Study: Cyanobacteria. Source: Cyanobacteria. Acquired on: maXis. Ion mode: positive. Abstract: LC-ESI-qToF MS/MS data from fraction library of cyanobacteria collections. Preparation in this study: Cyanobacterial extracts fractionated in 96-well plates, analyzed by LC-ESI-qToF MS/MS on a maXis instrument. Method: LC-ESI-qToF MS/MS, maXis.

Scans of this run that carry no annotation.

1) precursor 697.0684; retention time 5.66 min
ProductMz,Int.
625.3539,1000
626.3577,591
473.2825,485
446.2565,470
421.3500,424
322.1996,402
353.1642,379
398.2112,379
600.3602,371
567.3059,364
658.4614,364
424.0465,356
465.8690,356
468.2691,334
478.2268,334
210.0576,326
338.1866,326
509.1686,326
253.1654,318
482.2742,318
166.0820,311
425.2358,311
560.3827,311
175.0406,303
400.1994,303
367.1114,296
422.2329,296
633.0692,296

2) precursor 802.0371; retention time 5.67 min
ProductMz,Int.
180.1005,1000
571.2472,716
727.3986,716
454.2370,676
156.0210,648
395.0246,648
175.1117,622
389.1410,622
438.2617,622
327.2167,608
154.0806,594
226.9525,594
365.2339,594
440.3348,594
149.0579,581
753.3595,581
517.0081,567
584.3569,567
622.3588,567
229.1284,554
329.1636,554
363.0995,554
678.4046,554
133.1009,527
283.1167,527
551.9485,527
618.0814,527
728.4091,527

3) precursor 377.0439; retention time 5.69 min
ProductMz,Int.
107.0832,1000
162.0975,881
375.3135,881
183.0129,864
357.1916,864
134.0951,830
283.1400,830
366.2009,830
209.1242,813
283.1065,813
190.0864,779
293.2036,779
295.2010,779
333.1586,779
202.0844,762
295.0950,762
299.8353,762
146.0626,728
335.1665,728
334.1438,712
337.1920,712
329.1675,661
359.1891,661
375.1940,661
147.1156,644
234.0836,644
374.2444,644
232.0359,627

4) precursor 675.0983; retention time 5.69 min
ProductMz,Int.
196.1334,1000
480.3091,279
197.1352,270
481.3091,157
214.1416,148
110.0944,102
347.2205,100
227.0727,96
276.2338,96
397.6716,96
438.2454,96
397.6994,93
673.4152,89
149.0969,88
317.1431,88
465.2940,86
611.7944,86
367.2263,84
153.1335,82
357.2416,82
454.1356,82
463.2956,82
672.8596,82
495.2718,80
253.1561,79
406.2823,79
236.1343,77
532.2149,77

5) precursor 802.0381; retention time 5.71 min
ProductMz,Int.
438.1984,1000
727.4139,790
694.3445,678
421.2323,615
584.3251,559
695.3505,482
441.3179,433
226.9577,399
410.2359,385
457.2106,378
762.7808,378
286.9912,371
387.2262,371
513.1520,356
619.3427,356
395.2179,343
400.2203,343
598.2844,343
286.1725,336
800.4169,336
407.2865,329
437.2772,329
774.4227,329
390.1073,322
618.2907,315
619.2908,315
690.3581,315
725.2988,315

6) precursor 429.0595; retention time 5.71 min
ProductMz,Int.
397.7014,1000
291.1770,630
221.9908,622
293.0716,459
389.1380,444
285.1768,430
111.0489,415
405.6615,415
150.0410,400
276.1714,400
391.2177,400
155.0831,393
290.1713,378
128.9665,370
134.0996,370
289.8845,370
255.1427,363
157.0447,348
186.0140,333
369.0443,333
399.2543,333
274.0258,326
340.6807,326
131.0838,318
372.2168,318
373.0351,318
410.2762,318
122.1014,311

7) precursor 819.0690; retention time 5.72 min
ProductMz,Int.
421.2328,1000
422.2354,223
321.1406,103
816.4532,94
322.1526,61
588.8488,57
207.1434,54
174.1338,49
323.1620,48
423.2391,48
121.1007,46
146.9879,45
400.2562,45
714.4219,44
442.9960,43
288.9220,42
451.2696,42
538.2705,40
712.7950,40
361.2369,39
424.2294,39
475.1906,39
541.1926,39
815.5250,39
296.1871,38
485.3265,38
663.3338,38
778.2656,38

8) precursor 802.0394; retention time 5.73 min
ProductMz,Int.
694.3340,1000
727.4030,704
438.1973,671
584.3312,482
569.2936,454
728.4041,418
699.4143,368
700.4100,368
695.3491,350
275.1414,307
437.2686,289
274.1432,286
605.2849,264
619.3051,261
429.2676,257
745.4178,246
394.2116,239
591.2969,218
590.2690,214
349.2374,204
758.4440,193
319.1672,189
494.2645,189
529.2260,189
725.9973,189
587.2219,186
220.0858,182
415.1154,182

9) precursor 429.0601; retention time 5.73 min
ProductMz,Int.
290.1737,1000
397.2465,422
397.6918,422
426.9948,402
357.1780,309
401.3276,309
111.0530,299
311.0278,275
380.8398,275
134.0949,269
112.0872,250
398.2000,250
348.1374,245
381.6597,245
213.0132,240
290.3589,240
161.0377,225
180.1810,225
194.1018,225
253.1531,225
380.1953,225
221.1352,216
226.9499,216
254.0786,216
273.1367,216
341.2464,216
353.1722,216
379.1638,216

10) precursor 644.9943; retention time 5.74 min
ProductMz,Int.
587.3546,1000
210.1492,788
609.3328,546
306.0641,523
573.3725,448
589.3409,431
361.1950,414
551.3745,379
269.0995,345
588.3641,345
610.3403,345
134.0281,339
168.1379,333
182.1533,328
166.1264,316
196.1385,310
399.6986,310
307.0603,305
393.1880,305
277.2139,287
643.1394,287
461.2891,282
325.2065,276
212.1325,270
321.1685,270
468.3301,270
154.0852,259
249.1541,259

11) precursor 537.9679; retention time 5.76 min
ProductMz,Int.
408.1731,1000
134.0989,449
426.1779,377
298.1459,338
383.2555,300
409.1793,300
147.0868,266
487.3011,266
155.0672,261
368.1919,256
258.1552,251
504.1745,251
322.1001,246
191.0913,242
149.0314,237
336.8453,237
391.1859,237
405.0080,237
490.2888,237
257.1587,232
310.9366,232
452.8645,227
453.2458,227
312.1209,222
341.2390,222
368.1194,222
377.2364,222
238.1082,217

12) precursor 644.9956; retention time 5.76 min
ProductMz,Int.
587.3562,1000
325.2160,267
609.3447,253
643.3286,239
310.2000,235
361.1811,232
501.7330,217
551.3839,210
610.3522,196
210.1445,193
196.1336,186
448.2767,186
227.1779,182
230.0999,182
643.2813,182
308.0865,179
456.2590,175
220.1921,172
419.1843,172
252.1409,168
155.1251,165
288.0945,165
377.2280,165
199.1080,161
311.2111,161
242.0646,158
328.2080,158
336.1917,154
